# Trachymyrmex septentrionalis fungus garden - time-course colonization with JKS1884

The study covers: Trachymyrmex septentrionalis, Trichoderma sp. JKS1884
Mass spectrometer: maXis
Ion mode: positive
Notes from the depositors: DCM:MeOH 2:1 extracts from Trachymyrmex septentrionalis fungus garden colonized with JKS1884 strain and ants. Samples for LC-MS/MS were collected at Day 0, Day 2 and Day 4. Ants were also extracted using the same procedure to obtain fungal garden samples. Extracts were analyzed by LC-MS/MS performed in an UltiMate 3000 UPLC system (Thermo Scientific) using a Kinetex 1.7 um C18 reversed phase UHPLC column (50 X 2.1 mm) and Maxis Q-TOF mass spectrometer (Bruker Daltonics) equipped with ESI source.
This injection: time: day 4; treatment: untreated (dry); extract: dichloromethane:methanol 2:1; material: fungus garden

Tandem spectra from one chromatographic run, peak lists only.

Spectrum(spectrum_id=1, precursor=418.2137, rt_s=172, peaks=[(110.076, 164), (116.075, 150), (144.105, 397), (166.063, 110), (202.109, 360), (213.125, 259), (216.126, 134), (220.106, 149), (233.141, 121), (244.119, 271), (248.113, 420), (258.089, 169), (261.135, 205), (262.129, 999), (276.146, 95), (279.147, 175), (376.197, 241), (413.166, 265)])

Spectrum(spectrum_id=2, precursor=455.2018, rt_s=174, peaks=[(98.100, 69), (115.047, 67), (130.053, 77), (133.052, 771), (144.104, 457), (178.090, 94), (189.124, 61), (211.110, 63), (215.141, 76), (223.150, 84), (228.137, 147), (239.090, 148), (242.150, 70), (243.137, 109), (244.119, 223), (262.130, 999), (263.125, 128), (277.156, 60)])

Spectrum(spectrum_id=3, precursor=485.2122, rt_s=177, peaks=[(103.045, 61), (115.041, 60), (119.053, 53), (133.054, 999), (134.054, 86), (135.072, 52), (136.079, 240), (148.079, 749), (149.082, 109), (161.048, 75), (194.082, 226), (195.086, 67), (280.116, 70), (307.165, 104), (308.114, 221), (309.115, 61), (326.123, 769), (327.128, 199)])

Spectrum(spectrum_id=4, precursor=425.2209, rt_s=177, peaks=[(110.077, 246), (116.074, 245), (133.054, 317), (166.063, 256), (183.151, 116), (213.123, 701), (220.110, 477), (232.118, 147), (233.139, 178), (251.148, 148), (261.134, 782), (262.130, 999), (263.134, 155), (279.144, 475), (310.175, 180), (376.198, 614), (377.199, 226), (399.191, 151)])

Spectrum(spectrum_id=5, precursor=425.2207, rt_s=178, peaks=[(110.076, 287), (116.075, 471), (133.055, 289), (138.070, 247), (166.065, 292), (197.128, 232), (213.124, 899), (220.107, 643), (233.137, 558), (261.136, 765), (262.130, 999), (263.132, 293), (279.142, 612), (310.176, 261), (376.197, 879), (399.188, 326), (423.193, 281), (425.217, 329)])

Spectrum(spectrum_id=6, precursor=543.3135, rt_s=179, peaks=[(116.071, 128), (171.077, 114), (173.132, 999), (183.114, 176), (185.131, 129), (187.146, 140), (195.080, 260), (196.063, 438), (201.126, 829), (212.103, 109), (213.087, 258), (213.123, 165), (228.134, 290), (230.115, 351), (265.153, 124), (277.174, 139), (284.116, 110), (314.202, 141)])

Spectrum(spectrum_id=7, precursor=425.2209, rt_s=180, peaks=[(110.075, 236), (116.076, 289), (166.063, 235), (169.135, 324), (197.130, 287), (211.141, 593), (213.125, 757), (220.112, 446), (232.118, 342), (233.137, 469), (261.133, 657), (262.130, 999), (279.147, 412), (310.172, 245), (376.200, 744), (377.195, 257), (399.193, 248), (423.199, 418)])

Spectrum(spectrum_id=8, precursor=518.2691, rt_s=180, peaks=[(116.076, 32), (133.053, 228), (134.058, 39), (136.080, 41), (144.105, 68), (148.075, 47), (213.128, 31), (244.119, 72), (258.127, 59), (262.129, 999), (263.131, 155), (276.146, 147), (375.210, 89)])

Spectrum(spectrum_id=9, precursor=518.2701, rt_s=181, peaks=[(133.055, 166), (136.078, 43), (144.104, 89), (148.082, 53), (181.100, 40), (185.170, 30), (229.157, 31), (244.118, 134), (262.129, 999), (263.133, 164), (276.148, 64), (326.122, 33), (375.211, 60)])

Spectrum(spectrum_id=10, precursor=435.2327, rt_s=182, peaks=[(98.103, 83), (116.076, 32), (133.053, 971), (134.056, 33), (144.105, 170), (161.047, 31), (201.124, 32), (234.113, 53), (257.186, 50), (258.134, 178), (259.138, 42), (276.144, 999), (277.146, 124)])

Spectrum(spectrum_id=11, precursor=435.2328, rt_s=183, peaks=[(98.102, 87), (133.053, 999), (134.057, 74), (144.105, 104), (155.118, 35), (201.126, 32), (213.124, 34), (245.151, 39), (257.186, 48), (258.133, 143), (259.135, 37), (276.144, 879), (277.147, 87), (278.149, 35), (435.228, 36)])

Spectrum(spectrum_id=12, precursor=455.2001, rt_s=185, peaks=[(105.076, 36), (120.085, 91), (132.084, 581), (133.087, 68), (144.104, 33), (178.088, 910), (179.092, 98), (183.114, 35), (200.140, 164), (228.133, 42), (250.107, 43), (278.102, 202), (279.102, 32), (291.169, 57), (296.112, 999), (297.115, 139), (298.118, 32), (455.201, 34)])

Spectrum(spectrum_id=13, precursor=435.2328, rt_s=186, peaks=[(98.102, 60), (132.069, 73), (133.053, 854), (134.056, 50), (144.105, 146), (240.122, 40), (245.150, 53), (257.186, 56), (258.133, 233), (276.144, 999), (277.148, 126), (435.237, 30)])

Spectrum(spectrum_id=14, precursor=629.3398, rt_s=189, peaks=[(116.075, 66), (133.054, 59), (213.124, 999), (214.127, 137), (276.144, 401), (277.148, 57), (389.225, 65)])

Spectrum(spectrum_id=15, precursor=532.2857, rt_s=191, peaks=[(133.054, 264), (144.104, 44), (178.087, 47), (183.149, 41), (213.126, 102), (258.137, 46), (276.145, 999), (277.148, 141), (278.150, 49), (297.150, 34), (315.153, 34), (389.225, 50)])

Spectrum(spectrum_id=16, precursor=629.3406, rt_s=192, peaks=[(116.077, 56), (133.053, 32), (213.124, 999), (214.126, 101), (258.136, 31), (276.146, 403), (277.147, 39), (389.229, 48)])

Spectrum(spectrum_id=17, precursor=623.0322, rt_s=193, peaks=[(269.936, 37), (289.944, 55), (291.939, 44), (329.957, 38), (331.956, 103), (351.960, 90), (353.956, 48), (393.970, 201), (413.976, 128), (415.974, 118), (455.987, 200), (457.983, 62), (475.994, 204), (477.989, 354), (540.006, 961), (541.009, 100), (558.017, 349), (623.033, 999)])

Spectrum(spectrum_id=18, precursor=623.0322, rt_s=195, peaks=[(269.936, 41), (289.944, 62), (331.955, 104), (351.960, 75), (353.954, 49), (373.964, 42), (393.970, 196), (395.967, 41), (413.976, 132), (415.971, 146), (455.987, 212), (457.982, 61), (475.992, 197), (477.989, 349), (540.006, 932), (541.008, 114), (558.016, 316), (623.032, 999)])

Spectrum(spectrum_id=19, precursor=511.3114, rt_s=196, peaks=[(116.074, 129), (120.085, 83), (158.120, 644), (159.121, 62), (213.125, 999), (214.127, 127), (271.204, 45)])

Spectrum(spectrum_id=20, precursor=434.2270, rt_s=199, peaks=[(102.098, 93), (120.086, 142), (121.102, 68), (133.056, 108), (144.104, 925), (159.072, 68), (159.090, 81), (192.100, 68), (201.124, 72), (205.099, 70), (207.139, 75), (213.129, 89), (243.107, 74), (258.135, 173), (263.138, 999), (264.145, 174), (275.144, 68), (276.140, 146)])

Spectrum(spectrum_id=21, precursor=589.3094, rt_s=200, peaks=[(116.075, 159), (133.056, 82), (201.125, 74), (202.073, 281), (213.126, 87), (220.082, 340), (229.155, 246), (230.158, 59), (234.107, 38), (265.129, 54), (276.147, 80), (286.140, 37), (315.154, 103), (333.162, 999), (334.166, 202), (361.159, 227), (362.159, 51), (474.250, 41)])

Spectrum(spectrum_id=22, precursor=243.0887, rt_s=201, peaks=[(107.091, 59), (130.069, 76), (145.051, 43), (145.079, 161), (145.105, 40), (157.064, 81), (167.085, 39), (170.075, 148), (172.089, 996), (173.088, 150), (198.035, 64), (198.069, 728), (199.075, 82), (200.084, 63), (216.078, 999), (217.080, 146), (218.092, 61), (243.087, 557)])

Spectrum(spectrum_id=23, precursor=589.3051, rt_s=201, peaks=[(116.076, 95), (133.055, 50), (155.120, 105), (183.154, 52), (185.090, 55), (201.126, 66), (202.073, 152), (213.125, 80), (214.124, 45), (215.141, 66), (220.082, 317), (229.154, 150), (230.158, 63), (315.155, 151), (333.166, 999), (334.166, 232), (361.158, 159), (474.234, 61)])

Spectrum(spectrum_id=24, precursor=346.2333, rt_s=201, peaks=[(107.091, 100), (114.131, 211), (128.109, 108), (129.118, 84), (146.121, 287), (161.139, 85), (173.131, 999), (185.091, 94), (192.108, 110), (202.129, 84), (215.111, 83), (223.115, 122), (227.140, 101), (233.152, 105), (241.166, 126), (254.176, 90), (283.137, 88), (289.181, 86)])

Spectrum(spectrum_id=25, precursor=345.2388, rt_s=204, peaks=[(107.090, 100), (114.132, 999), (115.138, 143), (120.085, 156), (146.121, 281), (147.122, 73), (158.097, 169), (173.129, 183), (175.119, 315), (185.082, 74), (185.106, 231), (201.124, 80), (233.161, 336), (234.166, 80), (261.160, 229), (271.174, 262), (272.176, 93), (288.206, 92)])

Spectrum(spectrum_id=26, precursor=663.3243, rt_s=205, peaks=[(116.075, 46), (133.055, 55), (213.085, 32), (213.125, 999), (214.128, 177), (276.139, 36), (293.170, 37), (310.127, 367), (389.194, 43), (423.215, 95), (433.190, 45), (622.029, 43)])

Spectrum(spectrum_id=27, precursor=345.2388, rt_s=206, peaks=[(114.132, 999), (115.138, 78), (120.085, 183), (142.087, 92), (146.125, 70), (147.121, 80), (171.151, 82), (173.132, 301), (175.118, 98), (177.092, 136), (185.104, 155), (197.116, 70), (233.166, 279), (243.132, 70), (271.180, 72), (288.200, 108), (329.132, 79), (345.238, 75)])

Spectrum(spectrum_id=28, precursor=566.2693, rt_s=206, peaks=[(116.077, 44), (120.083, 51), (133.053, 613), (144.102, 103), (196.061, 48), (213.126, 87), (224.055, 72), (242.073, 63), (258.135, 245), (259.135, 51), (263.139, 723), (264.140, 192), (275.136, 50), (276.145, 999), (277.144, 187), (281.157, 45), (310.133, 54), (566.276, 84)])

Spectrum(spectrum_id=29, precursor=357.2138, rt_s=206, peaks=[(99.048, 87), (102.095, 100), (115.043, 114), (123.120, 222), (145.052, 113), (157.107, 91), (159.069, 233), (175.077, 147), (187.147, 106), (199.146, 79), (199.180, 146), (202.108, 648), (203.108, 79), (216.125, 999), (242.141, 83), (247.136, 81), (250.155, 92), (324.215, 158)])

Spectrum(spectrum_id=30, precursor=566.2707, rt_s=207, peaks=[(133.053, 441), (144.106, 174), (196.060, 147), (208.102, 125), (213.124, 136), (224.057, 257), (231.139, 117), (240.123, 104), (242.064, 170), (258.135, 484), (263.139, 642), (270.062, 185), (275.134, 178), (276.144, 999), (287.089, 207), (310.129, 245), (563.280, 113), (566.265, 159)])

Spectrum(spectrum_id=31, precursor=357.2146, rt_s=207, peaks=[(99.051, 100), (120.091, 105), (123.119, 146), (146.117, 99), (157.104, 98), (159.067, 421), (171.115, 143), (187.146, 248), (197.127, 366), (202.110, 572), (213.126, 118), (216.125, 999), (217.126, 125), (228.125, 100), (242.139, 103), (243.170, 123), (245.155, 246), (265.083, 105)])

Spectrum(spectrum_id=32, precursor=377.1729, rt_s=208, peaks=[(105.008, 31), (109.105, 68), (122.031, 128), (127.117, 91), (130.054, 50), (142.035, 67), (159.086, 999), (160.090, 100), (178.053, 35), (188.038, 134), (234.116, 65), (375.180, 38)])

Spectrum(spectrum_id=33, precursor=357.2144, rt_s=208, peaks=[(123.120, 129), (140.151, 91), (159.070, 336), (176.091, 91), (183.076, 80), (187.151, 148), (191.146, 80), (197.083, 96), (197.130, 154), (202.109, 540), (216.125, 999), (217.128, 114), (220.102, 270), (221.108, 106), (234.096, 80), (245.155, 117), (248.095, 286), (324.215, 78)])

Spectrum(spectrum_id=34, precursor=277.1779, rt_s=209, peaks=[(105.073, 68), (107.088, 55), (109.107, 84), (117.073, 68), (133.104, 82), (142.083, 66), (147.089, 56), (159.082, 165), (159.118, 144), (166.052, 665), (178.052, 999), (215.149, 63), (216.114, 90), (230.168, 77), (234.113, 565), (259.166, 56), (273.120, 54), (277.176, 772)])

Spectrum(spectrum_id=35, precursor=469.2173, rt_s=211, peaks=[(120.085, 200), (121.086, 39), (130.072, 36), (132.083, 522), (133.053, 999), (133.089, 88), (134.056, 46), (161.048, 39), (178.089, 213), (245.162, 37), (264.125, 102), (291.166, 118), (292.115, 191), (293.125, 47), (310.128, 672), (311.130, 116), (467.267, 31), (469.217, 31)])

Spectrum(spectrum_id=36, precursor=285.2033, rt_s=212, peaks=[(95.092, 78), (103.063, 49), (119.093, 58), (120.090, 51), (121.104, 65), (123.120, 59), (131.086, 52), (139.081, 54), (157.105, 55), (173.136, 73), (183.105, 50), (184.134, 50), (185.074, 74), (185.136, 85), (199.113, 59), (216.104, 193), (221.155, 94), (285.203, 999)])

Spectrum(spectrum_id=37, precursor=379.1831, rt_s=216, peaks=[(121.068, 39), (147.045, 34), (166.052, 103), (178.053, 189), (199.110, 40), (204.066, 57), (220.064, 71), (220.098, 999), (221.101, 164), (222.078, 52), (229.125, 36), (232.062, 88), (234.113, 485), (235.116, 77), (236.116, 33), (244.126, 33), (297.150, 44), (299.162, 37)])

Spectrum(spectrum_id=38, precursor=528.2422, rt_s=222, peaks=[(140.073, 127), (158.116, 121), (171.118, 143), (191.081, 101), (192.095, 95), (201.128, 130), (211.108, 107), (222.088, 194), (227.140, 130), (250.076, 232), (271.130, 102), (275.164, 96), (277.173, 315), (321.146, 192), (385.175, 96), (398.160, 151), (511.213, 102), (528.241, 999)])

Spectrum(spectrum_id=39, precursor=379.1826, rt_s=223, peaks=[(109.108, 46), (123.118, 53), (133.104, 79), (169.102, 45), (175.077, 53), (178.051, 668), (179.057, 75), (192.067, 227), (220.098, 53), (227.139, 48), (232.097, 74), (234.112, 999), (235.112, 65), (239.145, 70), (257.154, 69), (297.139, 48), (299.167, 52), (377.185, 61)])

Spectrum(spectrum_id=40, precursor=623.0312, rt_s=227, peaks=[(287.945, 47), (289.944, 72), (331.954, 111), (333.949, 44), (351.959, 83), (353.955, 49), (393.970, 219), (413.976, 142), (415.972, 128), (455.986, 189), (457.982, 66), (475.993, 230), (477.988, 389), (540.005, 999), (541.008, 116), (558.016, 329), (559.019, 47), (623.031, 892)])

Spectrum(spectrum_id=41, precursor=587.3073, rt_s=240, peaks=[(104.114, 38), (116.075, 83), (178.053, 57), (213.125, 999), (214.128, 96), (232.097, 52), (234.113, 709), (235.116, 130), (241.177, 56), (262.108, 203), (263.110, 55), (263.140, 38)])

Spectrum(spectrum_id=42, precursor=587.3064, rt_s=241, peaks=[(104.116, 32), (123.123, 52), (166.095, 37), (178.052, 67), (213.125, 999), (214.128, 97), (232.101, 120), (234.113, 757), (235.116, 62), (236.120, 34), (258.106, 61), (259.089, 51), (262.106, 205), (263.113, 61), (347.195, 35), (373.187, 44), (393.966, 41), (558.015, 63)])

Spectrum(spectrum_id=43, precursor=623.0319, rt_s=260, peaks=[(289.943, 73), (290.928, 48), (291.938, 49), (329.959, 50), (331.954, 130), (351.958, 110), (353.952, 55), (393.970, 246), (413.976, 145), (415.972, 156), (455.985, 192), (457.981, 57), (475.994, 254), (477.989, 435), (540.006, 999), (541.008, 127), (558.016, 323), (623.032, 936)])

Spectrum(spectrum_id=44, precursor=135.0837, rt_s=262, peaks=[(107.053, 999), (108.057, 319), (115.056, 49), (117.064, 56), (120.060, 179), (135.086, 52)])

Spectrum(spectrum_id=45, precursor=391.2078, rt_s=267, peaks=[(124.126, 72), (145.104, 128), (167.149, 68), (175.028, 65), (184.135, 65), (185.167, 72), (199.122, 62), (237.164, 63), (246.056, 69), (259.055, 63), (273.120, 72), (280.981, 71), (297.068, 73), (297.992, 67), (373.067, 67), (374.242, 98), (389.191, 333), (391.206, 999)])

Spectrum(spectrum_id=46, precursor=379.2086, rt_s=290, peaks=[(111.089, 67), (137.056, 51), (175.152, 60), (205.054, 51), (216.130, 71), (225.125, 72), (234.086, 89), (245.063, 72), (247.095, 999), (248.096, 160), (261.114, 104), (279.120, 492), (280.121, 74), (285.188, 61), (313.213, 56), (331.215, 97), (351.213, 87), (379.211, 272)])

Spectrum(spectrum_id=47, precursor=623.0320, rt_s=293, peaks=[(287.948, 50), (289.943, 64), (331.952, 127), (351.958, 91), (353.956, 55), (373.963, 53), (393.969, 253), (413.975, 155), (415.971, 170), (455.987, 180), (457.983, 67), (475.991, 230), (477.989, 377), (478.989, 58), (540.005, 999), (541.009, 115), (558.016, 329), (623.031, 818)])

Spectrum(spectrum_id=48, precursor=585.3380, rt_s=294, peaks=[(99.050, 65), (145.097, 41), (159.068, 231), (176.093, 69), (202.108, 110), (216.124, 999), (217.127, 179), (226.091, 36), (238.141, 37), (242.134, 83), (284.192, 49), (324.216, 92), (333.180, 38), (349.190, 44), (371.216, 95), (475.994, 43), (558.005, 79), (583.355, 43)])

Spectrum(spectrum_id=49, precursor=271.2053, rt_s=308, peaks=[(105.078, 116), (128.067, 119), (129.073, 362), (131.090, 200), (143.087, 191), (145.106, 110), (155.087, 158), (157.104, 168), (167.090, 130), (169.101, 118), (171.120, 425), (183.120, 274), (189.129, 265), (197.137, 203), (201.130, 186), (223.148, 999), (224.154, 215), (238.172, 611)])

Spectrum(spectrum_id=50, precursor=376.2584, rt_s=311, peaks=[(125.075, 12), (126.058, 14), (208.146, 30), (209.129, 145), (210.131, 17), (218.130, 60), (219.115, 20), (274.191, 11), (275.175, 77), (276.179, 13), (292.202, 227), (293.187, 155), (294.190, 20), (302.186, 272), (303.188, 45), (343.224, 8), (358.248, 32), (376.258, 999)])

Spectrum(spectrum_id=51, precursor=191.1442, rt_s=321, peaks=[(107.054, 999), (108.056, 112), (119.053, 107), (119.090, 43), (121.068, 305), (122.037, 45), (129.074, 77), (132.063, 62), (133.066, 176), (135.086, 56), (144.060, 44), (145.075, 52), (147.122, 42), (148.048, 45), (149.099, 136), (155.066, 41), (173.095, 49), (189.130, 41)])

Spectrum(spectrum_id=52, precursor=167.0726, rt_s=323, peaks=[(95.055, 439), (103.059, 32), (105.073, 44), (107.056, 34), (111.049, 120), (121.034, 999), (122.038, 148), (123.048, 625), (124.051, 81), (139.042, 62), (149.063, 128), (151.078, 252)])

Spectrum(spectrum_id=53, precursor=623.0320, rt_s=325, peaks=[(269.938, 44), (289.944, 61), (329.959, 43), (331.954, 105), (351.960, 77), (353.957, 42), (393.970, 207), (413.975, 131), (415.972, 142), (455.988, 195), (457.984, 58), (475.994, 238), (477.990, 371), (478.989, 50), (540.006, 995), (541.007, 111), (558.016, 310), (623.032, 999)])

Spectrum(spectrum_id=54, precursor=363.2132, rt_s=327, peaks=[(102.091, 47), (105.074, 49), (121.037, 50), (138.988, 70), (159.067, 43), (159.116, 51), (221.030, 43), (232.047, 51), (239.105, 57), (249.112, 180), (256.126, 68), (259.051, 59), (331.184, 72), (335.224, 53), (340.187, 50), (345.108, 66), (355.185, 50), (363.214, 999)])

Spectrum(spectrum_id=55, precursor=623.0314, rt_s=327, peaks=[(269.937, 41), (287.946, 44), (289.941, 49), (331.953, 102), (351.960, 57), (353.955, 43), (393.971, 215), (413.976, 128), (415.971, 120), (455.985, 180), (457.983, 58), (475.994, 191), (477.988, 326), (478.988, 41), (540.006, 925), (541.007, 121), (558.017, 321), (623.032, 999)])

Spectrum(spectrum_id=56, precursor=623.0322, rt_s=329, peaks=[(289.944, 68), (290.927, 39), (291.939, 52), (331.952, 98), (351.960, 65), (393.970, 187), (395.966, 43), (413.976, 126), (415.972, 130), (455.987, 212), (457.982, 56), (475.993, 206), (477.988, 322), (478.984, 47), (540.005, 962), (541.010, 108), (558.015, 324), (623.032, 999)])

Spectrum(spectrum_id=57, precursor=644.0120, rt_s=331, peaks=[(125.101, 40), (135.083, 61), (193.127, 42), (279.218, 40), (282.277, 177), (283.280, 51), (300.291, 362), (301.292, 105), (318.299, 999), (319.222, 75), (319.304, 284), (327.194, 41), (331.188, 360), (332.191, 63), (333.197, 98), (334.206, 42), (335.218, 453), (336.217, 99)])

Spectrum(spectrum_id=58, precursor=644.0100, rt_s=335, peaks=[(100.079, 69), (175.081, 88), (178.176, 62), (190.132, 62), (199.112, 66), (219.099, 65), (225.103, 62), (234.127, 76), (265.151, 63), (300.208, 79), (331.186, 999), (332.192, 327), (333.203, 212), (334.207, 81), (335.217, 469), (343.215, 63), (437.204, 65), (644.001, 67)])

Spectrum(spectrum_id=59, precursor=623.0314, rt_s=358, peaks=[(287.949, 42), (289.943, 54), (329.960, 42), (331.953, 124), (351.959, 69), (353.955, 59), (393.969, 194), (413.977, 142), (415.970, 121), (455.987, 168), (457.984, 63), (475.991, 198), (477.988, 386), (540.006, 999), (541.008, 118), (558.017, 295), (559.019, 45), (623.031, 903)])

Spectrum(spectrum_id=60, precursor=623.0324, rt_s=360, peaks=[(125.994, 40), (289.943, 70), (331.953, 111), (351.959, 84), (353.956, 39), (393.970, 209), (395.964, 40), (413.976, 130), (415.970, 144), (455.985, 193), (457.981, 52), (475.990, 241), (477.988, 335), (540.005, 914), (541.008, 110), (558.017, 305), (559.016, 40), (623.031, 999)])

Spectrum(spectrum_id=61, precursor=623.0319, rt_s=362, peaks=[(287.947, 48), (289.944, 63), (331.953, 108), (333.948, 39), (351.960, 71), (373.962, 54), (393.971, 223), (413.977, 130), (415.972, 133), (455.987, 177), (457.981, 53), (475.993, 217), (477.990, 386), (478.988, 44), (540.005, 930), (541.009, 107), (558.015, 308), (623.032, 999)])

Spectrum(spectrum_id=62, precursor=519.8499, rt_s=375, peaks=[(118.127, 161), (129.106, 128), (184.171, 244), (212.165, 716), (269.186, 999), (270.188, 148), (271.141, 142), (271.176, 122), (299.171, 273), (328.197, 110), (340.258, 257), (356.193, 314), (368.253, 430), (370.208, 97), (384.223, 136), (441.280, 126), (453.305, 147), (469.274, 100)])

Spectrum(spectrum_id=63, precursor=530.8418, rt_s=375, peaks=[(118.126, 329), (129.106, 103), (143.119, 49), (184.170, 352), (212.166, 708), (213.168, 122), (231.207, 89), (242.150, 57), (269.186, 999), (270.188, 156), (299.165, 41), (328.198, 43), (340.258, 222), (341.262, 49), (356.196, 57), (368.250, 343), (369.258, 114), (453.301, 62)])

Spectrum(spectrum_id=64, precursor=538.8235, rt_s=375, peaks=[(212.162, 22), (269.185, 20), (289.153, 46), (303.150, 26), (352.198, 21), (361.200, 37), (381.217, 38), (404.732, 22), (457.265, 28), (466.263, 30), (466.769, 25), (520.807, 43), (521.316, 21), (529.818, 226), (530.322, 138), (530.821, 69), (536.610, 53), (538.823, 999)])

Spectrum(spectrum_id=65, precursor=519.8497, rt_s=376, peaks=[(118.127, 200), (184.073, 198), (184.170, 180), (212.166, 895), (257.127, 154), (269.186, 999), (270.189, 205), (271.140, 150), (271.179, 159), (282.181, 164), (299.173, 271), (328.193, 179), (340.257, 186), (356.194, 333), (367.232, 156), (368.253, 468), (384.218, 141), (453.305, 134)])

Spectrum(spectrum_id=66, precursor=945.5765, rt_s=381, peaks=[(270.142, 55), (321.239, 100), (339.191, 58), (355.198, 164), (374.238, 197), (440.249, 412), (441.257, 115), (653.363, 282), (654.376, 114), (738.414, 368), (739.410, 146), (754.484, 999), (755.484, 388), (756.500, 77), (768.509, 176), (769.502, 82), (851.500, 132), (938.532, 54)])

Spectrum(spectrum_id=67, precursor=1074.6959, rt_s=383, peaks=[(129.069, 23), (183.157, 17), (233.134, 15), (242.152, 15), (257.128, 24), (257.182, 17), (325.188, 30), (339.175, 18), (341.210, 18), (355.224, 16), (382.260, 18), (467.313, 23), (481.292, 16), (487.230, 25), (641.427, 17), (681.432, 22), (766.489, 22), (1074.693, 999)])

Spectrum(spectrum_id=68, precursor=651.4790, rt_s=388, peaks=[(166.098, 100), (177.126, 813), (178.130, 70), (183.103, 56), (195.099, 110), (195.137, 146), (207.100, 255), (221.117, 44), (235.133, 49), (247.088, 34), (319.223, 121), (337.234, 999), (338.235, 247), (339.194, 87), (339.238, 32), (341.204, 32), (649.410, 30), (649.456, 36)])

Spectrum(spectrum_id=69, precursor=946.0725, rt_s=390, peaks=[(353.200, 247), (355.196, 426), (381.249, 125), (440.248, 572), (441.254, 133), (568.307, 104), (631.423, 329), (632.428, 118), (653.361, 411), (654.369, 154), (738.416, 373), (739.421, 210), (755.467, 999), (756.469, 452), (768.499, 208), (769.485, 640), (770.492, 235), (851.498, 105)])

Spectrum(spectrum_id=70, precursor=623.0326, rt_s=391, peaks=[(287.947, 46), (289.943, 54), (331.953, 125), (351.960, 79), (353.957, 51), (373.964, 40), (393.970, 187), (413.977, 120), (415.971, 144), (455.988, 171), (457.983, 59), (475.993, 204), (477.988, 403), (478.988, 41), (540.006, 926), (541.010, 121), (558.016, 337), (623.033, 999)])

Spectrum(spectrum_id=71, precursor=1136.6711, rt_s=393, peaks=[(270.147, 113), (355.197, 460), (356.200, 105), (440.250, 977), (441.254, 231), (568.309, 130), (653.362, 695), (654.367, 212), (655.364, 56), (738.415, 999), (739.419, 329), (740.418, 86), (851.503, 252), (852.504, 120), (938.533, 88), (1033.611, 67), (1034.615, 48), (1136.675, 112)])

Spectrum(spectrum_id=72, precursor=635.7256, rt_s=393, peaks=[(169.135, 138), (186.127, 91), (197.131, 286), (199.109, 600), (229.158, 104), (242.151, 169), (270.146, 999), (271.148, 158), (282.181, 690), (283.187, 125), (299.171, 303), (319.222, 250), (341.208, 134), (355.197, 781), (356.200, 153), (384.226, 220), (395.265, 113), (440.251, 331)])

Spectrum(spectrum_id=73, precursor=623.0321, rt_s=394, peaks=[(287.947, 41), (289.943, 40), (331.952, 93), (351.962, 65), (393.970, 183), (395.966, 42), (413.975, 113), (415.974, 119), (455.987, 173), (457.982, 57), (475.993, 203), (477.990, 333), (478.987, 46), (540.006, 931), (541.008, 86), (558.016, 285), (559.019, 38), (623.031, 999)])

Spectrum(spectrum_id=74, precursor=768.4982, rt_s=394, peaks=[(169.137, 138), (184.075, 161), (197.130, 407), (229.153, 100), (240.098, 102), (246.191, 79), (282.181, 999), (283.185, 270), (319.225, 246), (339.199, 94), (356.231, 81), (357.215, 78), (358.214, 112), (367.266, 86), (374.234, 88), (393.213, 125), (395.267, 286), (768.503, 483)])
